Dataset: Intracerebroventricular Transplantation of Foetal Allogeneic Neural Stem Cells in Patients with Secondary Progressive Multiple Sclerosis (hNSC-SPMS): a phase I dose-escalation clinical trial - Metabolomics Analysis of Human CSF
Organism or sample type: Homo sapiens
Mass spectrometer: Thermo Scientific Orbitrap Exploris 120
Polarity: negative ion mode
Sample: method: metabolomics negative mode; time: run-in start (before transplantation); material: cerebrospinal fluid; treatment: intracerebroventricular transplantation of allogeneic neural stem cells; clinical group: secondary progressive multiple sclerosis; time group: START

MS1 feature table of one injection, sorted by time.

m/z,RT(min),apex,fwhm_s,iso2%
371.066,2.35,1.1e6,3,-
248.582,2.35,1.3e5,5,-
355.249,2.35,1.2e5,4,-
194.906,2.35,9.8e4,2,-
119.035,2.35,7.5e4,3,-
654.087,2.35,7.1e4,2,-
179.035,2.35,6.4e4,3,-
439.069,2.36,4.0e5,2,-
515.067,2.36,3.5e5,2,-
804.161,2.36,1.4e5,2,-
171.103,2.36,1.0e5,4,-
551.362,2.36,8.3e4,3,-
652.087,2.36,8.2e4,2,-
443.196,2.36,7.4e4,2,-
343.171,2.36,9.1e5,6,-
515.450,2.36,8.1e5,1,-
389.040,2.36,5.6e5,1,-
593.428,2.36,2.4e5,1,-
327.094,2.36,2.4e5,1,-
267.158,2.36,2.2e5,1,-
517.064,2.36,2.1e5,2,-
803.160,2.36,1.6e5,2,-
542.086,2.36,1.6e5,1,-
237.044,2.36,1.4e5,1,-
379.244,2.36,9.7e4,5,-
470.287,2.36,8.1e4,2,-
442.066,2.36,8.0e4,2,-
806.135,2.37,4.6e5,2,52
297.244,2.37,2.3e5,3,-
485.271,2.37,8.3e4,2,-
793.168,2.37,8.2e4,2,-
451.292,2.37,7.6e4,2,-
519.104,2.37,9.7e5,3,26
645.130,2.37,8.8e5,3,59
366.269,2.37,8.4e5,6,-
559.039,2.37,7.1e5,1,61
587.339,2.37,5.5e5,6,-
586.058,2.37,4.0e5,1,-
669.175,2.37,3.6e5,3,26
672.149,2.37,2.6e5,3,34
